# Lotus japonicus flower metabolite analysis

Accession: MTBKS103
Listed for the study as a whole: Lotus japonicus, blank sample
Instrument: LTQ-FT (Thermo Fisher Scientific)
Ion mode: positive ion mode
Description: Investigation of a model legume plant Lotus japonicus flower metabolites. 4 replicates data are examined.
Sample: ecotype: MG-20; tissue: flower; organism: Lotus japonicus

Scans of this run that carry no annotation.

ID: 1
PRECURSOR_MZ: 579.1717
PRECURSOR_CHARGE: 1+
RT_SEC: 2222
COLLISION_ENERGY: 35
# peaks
[433.019, 1000]
[287.125, 88]

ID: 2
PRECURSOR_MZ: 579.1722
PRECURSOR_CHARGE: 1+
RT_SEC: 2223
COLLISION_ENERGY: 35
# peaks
[432.967, 1000]
[287.075, 85]
[434.009, 63]

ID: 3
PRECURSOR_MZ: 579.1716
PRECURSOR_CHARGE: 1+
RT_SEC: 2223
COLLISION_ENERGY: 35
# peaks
[432.991, 1000]
[287.022, 90]

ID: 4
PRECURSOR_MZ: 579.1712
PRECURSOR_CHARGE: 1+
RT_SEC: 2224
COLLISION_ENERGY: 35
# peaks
[432.982, 1000]
[287.154, 88]

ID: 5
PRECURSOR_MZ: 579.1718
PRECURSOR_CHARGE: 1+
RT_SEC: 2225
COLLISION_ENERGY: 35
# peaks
[433.035, 1000]
[287.197, 93]
[434.030, 62]

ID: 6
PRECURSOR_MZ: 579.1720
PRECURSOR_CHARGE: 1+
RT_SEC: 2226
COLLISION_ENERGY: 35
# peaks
[433.011, 1000]
[287.151, 87]
[434.139, 41]

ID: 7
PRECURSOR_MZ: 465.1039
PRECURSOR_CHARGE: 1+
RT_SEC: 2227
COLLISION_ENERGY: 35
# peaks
[303.066, 1000]

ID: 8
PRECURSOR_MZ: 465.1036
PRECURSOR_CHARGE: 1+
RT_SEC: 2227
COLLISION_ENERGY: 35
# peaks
[303.045, 1000]
[304.077, 46]

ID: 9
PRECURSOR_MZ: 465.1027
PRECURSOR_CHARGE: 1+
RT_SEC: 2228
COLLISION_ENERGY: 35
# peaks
[303.072, 1000]
[304.094, 47]

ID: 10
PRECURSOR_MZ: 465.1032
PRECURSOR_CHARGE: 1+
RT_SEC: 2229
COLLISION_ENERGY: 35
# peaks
[303.081, 1000]
[304.082, 42]

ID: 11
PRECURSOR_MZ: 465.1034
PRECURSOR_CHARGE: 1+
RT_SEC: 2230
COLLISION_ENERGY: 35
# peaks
[303.105, 1000]

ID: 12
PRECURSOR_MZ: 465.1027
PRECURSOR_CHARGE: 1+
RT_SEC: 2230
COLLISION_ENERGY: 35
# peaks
[303.098, 1000]
[304.194, 58]

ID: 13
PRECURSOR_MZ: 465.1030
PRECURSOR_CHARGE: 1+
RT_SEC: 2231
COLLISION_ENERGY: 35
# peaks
[303.063, 1000]

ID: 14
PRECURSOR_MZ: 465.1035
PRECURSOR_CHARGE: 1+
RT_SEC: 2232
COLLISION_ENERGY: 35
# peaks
[303.137, 1000]

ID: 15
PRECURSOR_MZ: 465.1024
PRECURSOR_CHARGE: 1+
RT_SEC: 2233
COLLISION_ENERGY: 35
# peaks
[303.030, 1000]

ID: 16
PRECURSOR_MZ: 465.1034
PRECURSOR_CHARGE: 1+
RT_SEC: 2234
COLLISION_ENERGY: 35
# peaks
[303.092, 1000]

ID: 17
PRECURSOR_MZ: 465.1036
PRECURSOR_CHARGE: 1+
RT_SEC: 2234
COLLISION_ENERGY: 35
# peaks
[303.101, 1000]
[304.076, 44]

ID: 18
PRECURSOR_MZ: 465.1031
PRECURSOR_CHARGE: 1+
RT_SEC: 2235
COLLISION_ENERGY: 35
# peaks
[303.040, 1000]
[304.082, 52]

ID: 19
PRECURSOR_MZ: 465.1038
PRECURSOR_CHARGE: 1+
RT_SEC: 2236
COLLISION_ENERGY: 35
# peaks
[303.064, 1000]

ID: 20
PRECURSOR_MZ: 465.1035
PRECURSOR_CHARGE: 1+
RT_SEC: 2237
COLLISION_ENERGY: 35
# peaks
[303.085, 1000]
[304.070, 41]

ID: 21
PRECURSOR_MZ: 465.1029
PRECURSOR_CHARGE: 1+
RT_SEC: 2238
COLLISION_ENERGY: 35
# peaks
[303.097, 1000]

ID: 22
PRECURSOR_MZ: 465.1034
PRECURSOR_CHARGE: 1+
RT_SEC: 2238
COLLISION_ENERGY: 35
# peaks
[303.078, 1000]
[304.092, 58]

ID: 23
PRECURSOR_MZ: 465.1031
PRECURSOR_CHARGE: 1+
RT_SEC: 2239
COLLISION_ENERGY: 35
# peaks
[303.065, 1000]
[304.075, 43]

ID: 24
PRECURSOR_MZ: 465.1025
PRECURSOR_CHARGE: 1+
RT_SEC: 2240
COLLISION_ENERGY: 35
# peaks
[303.078, 1000]

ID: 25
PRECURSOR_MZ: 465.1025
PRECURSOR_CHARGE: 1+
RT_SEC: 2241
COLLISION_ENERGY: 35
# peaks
[303.064, 1000]
[304.082, 56]

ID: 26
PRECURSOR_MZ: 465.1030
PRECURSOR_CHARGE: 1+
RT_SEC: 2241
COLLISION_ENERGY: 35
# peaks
[303.066, 1000]
[304.028, 54]

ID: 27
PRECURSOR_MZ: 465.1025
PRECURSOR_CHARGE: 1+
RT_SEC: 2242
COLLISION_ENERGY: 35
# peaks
[303.069, 1000]
[304.079, 49]

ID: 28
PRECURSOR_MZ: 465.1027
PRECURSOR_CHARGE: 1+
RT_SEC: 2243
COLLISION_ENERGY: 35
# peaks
[303.135, 1000]
[304.141, 47]

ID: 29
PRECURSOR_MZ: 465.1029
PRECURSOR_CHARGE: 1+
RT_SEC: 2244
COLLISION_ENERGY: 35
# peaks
[303.073, 1000]

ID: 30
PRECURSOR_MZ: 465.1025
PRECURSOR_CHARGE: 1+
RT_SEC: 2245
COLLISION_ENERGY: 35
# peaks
[303.066, 1000]
[304.086, 41]

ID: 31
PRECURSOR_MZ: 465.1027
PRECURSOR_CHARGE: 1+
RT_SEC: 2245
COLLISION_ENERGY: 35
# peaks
[303.049, 1000]
[304.087, 61]

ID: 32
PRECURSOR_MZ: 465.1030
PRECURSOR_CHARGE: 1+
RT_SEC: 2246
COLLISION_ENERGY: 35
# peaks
[303.112, 1000]
[304.046, 40]

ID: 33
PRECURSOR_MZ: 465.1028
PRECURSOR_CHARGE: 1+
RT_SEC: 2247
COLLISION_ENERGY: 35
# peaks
[303.129, 1000]
[304.043, 52]

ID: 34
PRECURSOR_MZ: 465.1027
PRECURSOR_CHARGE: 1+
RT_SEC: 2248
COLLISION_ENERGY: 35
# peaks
[303.091, 1000]
[304.171, 55]

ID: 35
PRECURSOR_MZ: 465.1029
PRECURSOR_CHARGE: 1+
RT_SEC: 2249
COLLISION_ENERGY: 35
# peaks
[303.130, 1000]

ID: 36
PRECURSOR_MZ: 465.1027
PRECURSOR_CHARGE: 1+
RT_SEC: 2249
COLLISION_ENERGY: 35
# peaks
[303.052, 1000]

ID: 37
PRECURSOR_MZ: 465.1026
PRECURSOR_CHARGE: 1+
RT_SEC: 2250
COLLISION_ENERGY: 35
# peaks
[303.081, 1000]
[304.082, 42]

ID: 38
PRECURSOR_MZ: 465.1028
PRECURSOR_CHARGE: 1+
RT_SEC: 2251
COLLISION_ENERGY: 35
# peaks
[303.070, 1000]

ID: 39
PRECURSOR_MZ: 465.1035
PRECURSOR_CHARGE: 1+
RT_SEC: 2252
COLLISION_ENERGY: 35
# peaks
[303.057, 1000]

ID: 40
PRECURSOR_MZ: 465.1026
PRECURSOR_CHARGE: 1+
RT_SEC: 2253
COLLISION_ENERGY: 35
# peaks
[303.081, 1000]

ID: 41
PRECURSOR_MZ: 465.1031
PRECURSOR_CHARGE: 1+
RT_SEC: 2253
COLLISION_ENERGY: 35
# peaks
[303.076, 1000]

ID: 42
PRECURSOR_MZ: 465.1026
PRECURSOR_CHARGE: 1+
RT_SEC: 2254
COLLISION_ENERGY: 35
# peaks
[303.106, 1000]

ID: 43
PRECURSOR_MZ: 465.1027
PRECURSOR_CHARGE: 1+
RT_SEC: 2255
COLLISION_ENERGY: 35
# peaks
[303.138, 1000]
[304.112, 41]

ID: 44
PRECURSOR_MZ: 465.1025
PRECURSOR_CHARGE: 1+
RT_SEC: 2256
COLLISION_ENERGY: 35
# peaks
[303.113, 1000]

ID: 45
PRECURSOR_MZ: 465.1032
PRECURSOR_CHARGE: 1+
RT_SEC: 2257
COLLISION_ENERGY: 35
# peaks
[303.126, 1000]

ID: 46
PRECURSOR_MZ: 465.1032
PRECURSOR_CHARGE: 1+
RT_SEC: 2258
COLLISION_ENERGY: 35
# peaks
[303.109, 1000]
[304.054, 53]

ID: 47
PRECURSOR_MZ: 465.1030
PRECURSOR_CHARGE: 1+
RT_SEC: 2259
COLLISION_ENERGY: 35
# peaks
[303.129, 1000]

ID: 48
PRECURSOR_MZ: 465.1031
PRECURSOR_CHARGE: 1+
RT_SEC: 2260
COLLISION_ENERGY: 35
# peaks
[303.104, 1000]
[304.076, 55]

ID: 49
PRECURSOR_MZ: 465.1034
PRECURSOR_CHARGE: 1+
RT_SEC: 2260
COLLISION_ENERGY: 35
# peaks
[303.066, 1000]

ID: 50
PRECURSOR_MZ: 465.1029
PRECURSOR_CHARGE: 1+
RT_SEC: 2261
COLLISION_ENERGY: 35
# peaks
[303.080, 1000]

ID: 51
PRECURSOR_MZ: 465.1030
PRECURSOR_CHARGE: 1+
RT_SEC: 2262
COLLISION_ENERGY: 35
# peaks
[303.086, 1000]

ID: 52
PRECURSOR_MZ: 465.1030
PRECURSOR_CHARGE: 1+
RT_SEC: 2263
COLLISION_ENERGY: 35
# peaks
[303.070, 1000]

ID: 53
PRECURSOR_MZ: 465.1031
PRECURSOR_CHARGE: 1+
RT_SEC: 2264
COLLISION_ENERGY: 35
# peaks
[303.121, 1000]

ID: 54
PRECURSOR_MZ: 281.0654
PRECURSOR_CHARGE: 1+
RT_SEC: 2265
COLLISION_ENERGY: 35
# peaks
[146.969, 1000]
[262.032, 62]

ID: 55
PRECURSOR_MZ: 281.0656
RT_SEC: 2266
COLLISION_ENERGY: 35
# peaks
[147.027, 1000]
[262.053, 49]

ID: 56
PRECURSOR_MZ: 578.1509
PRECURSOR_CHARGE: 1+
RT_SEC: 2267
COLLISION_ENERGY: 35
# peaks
[432.951, 1000]
[287.131, 167]
[426.011, 107]
[297.829, 101]
[415.225, 100]

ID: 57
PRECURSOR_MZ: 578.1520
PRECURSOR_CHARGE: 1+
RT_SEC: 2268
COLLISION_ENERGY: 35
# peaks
[433.024, 1000]
[287.114, 154]
[297.863, 85]
[426.076, 82]
[415.205, 71]
[431.123, 44]

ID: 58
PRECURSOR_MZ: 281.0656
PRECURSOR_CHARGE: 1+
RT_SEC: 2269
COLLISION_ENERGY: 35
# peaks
[146.973, 1000]

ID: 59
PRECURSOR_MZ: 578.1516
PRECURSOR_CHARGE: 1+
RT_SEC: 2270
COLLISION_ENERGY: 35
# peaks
[433.016, 1000]
[287.186, 202]
[425.999, 158]
[415.128, 123]
[297.984, 82]
[431.000, 66]
[427.053, 55]

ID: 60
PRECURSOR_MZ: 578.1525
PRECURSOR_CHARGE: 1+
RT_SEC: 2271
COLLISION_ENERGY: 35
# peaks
[433.081, 1000]
[287.129, 245]
[297.831, 150]
[426.092, 140]
[415.119, 126]
[425.273, 76]
[431.098, 68]

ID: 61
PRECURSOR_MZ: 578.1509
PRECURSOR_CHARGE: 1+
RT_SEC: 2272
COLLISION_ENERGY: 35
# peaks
[433.029, 1000]
[287.094, 242]
[297.840, 146]
[425.979, 88]
[415.131, 68]
[280.724, 46]
[427.039, 41]

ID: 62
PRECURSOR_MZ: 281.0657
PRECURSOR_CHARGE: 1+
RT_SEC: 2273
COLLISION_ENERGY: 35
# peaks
[147.050, 1000]

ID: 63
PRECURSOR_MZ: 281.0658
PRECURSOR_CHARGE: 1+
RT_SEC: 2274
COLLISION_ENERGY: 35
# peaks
[146.963, 1000]

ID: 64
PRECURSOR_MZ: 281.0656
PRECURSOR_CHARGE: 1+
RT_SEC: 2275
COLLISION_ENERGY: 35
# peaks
[147.044, 1000]

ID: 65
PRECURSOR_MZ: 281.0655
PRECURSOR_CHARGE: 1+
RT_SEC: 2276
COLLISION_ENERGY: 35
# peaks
[147.019, 1000]

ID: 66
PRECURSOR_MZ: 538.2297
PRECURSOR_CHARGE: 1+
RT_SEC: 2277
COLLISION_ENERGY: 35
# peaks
[234.976, 1000]
[341.131, 650]
[175.097, 523]
[204.923, 183]
[187.102, 157]
[323.237, 100]
[271.283, 47]
[160.019, 46]
[291.262, 46]

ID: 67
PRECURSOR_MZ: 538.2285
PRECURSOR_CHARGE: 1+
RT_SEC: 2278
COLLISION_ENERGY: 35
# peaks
[234.934, 1000]
[341.035, 675]
[175.114, 521]
[204.918, 190]
[187.110, 156]
[323.181, 116]
[358.675, 40]

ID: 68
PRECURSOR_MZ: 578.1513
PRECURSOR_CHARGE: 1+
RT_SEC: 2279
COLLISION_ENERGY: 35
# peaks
[432.977, 1000]
[287.115, 279]
[297.907, 75]

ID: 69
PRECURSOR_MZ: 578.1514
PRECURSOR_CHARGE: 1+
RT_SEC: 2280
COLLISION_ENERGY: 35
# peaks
[432.984, 1000]
[287.098, 301]
[297.966, 130]

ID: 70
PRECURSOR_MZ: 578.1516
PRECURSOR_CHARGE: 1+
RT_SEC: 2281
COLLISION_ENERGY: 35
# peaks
[432.989, 1000]
[297.978, 351]
[287.112, 296]

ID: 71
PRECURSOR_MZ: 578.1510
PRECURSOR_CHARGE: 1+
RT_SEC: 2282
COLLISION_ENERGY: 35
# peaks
[433.017, 1000]
[297.942, 659]
[287.056, 292]

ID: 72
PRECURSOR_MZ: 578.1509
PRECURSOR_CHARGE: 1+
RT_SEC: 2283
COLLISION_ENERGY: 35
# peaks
[297.920, 1000]
[432.990, 522]
[287.222, 147]

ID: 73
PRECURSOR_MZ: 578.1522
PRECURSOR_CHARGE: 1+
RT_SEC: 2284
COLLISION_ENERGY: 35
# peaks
[297.992, 1000]
[432.923, 281]
[287.217, 86]

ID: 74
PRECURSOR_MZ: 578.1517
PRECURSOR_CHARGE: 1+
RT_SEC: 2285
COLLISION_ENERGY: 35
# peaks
[298.044, 1000]
[432.983, 268]
[287.108, 65]
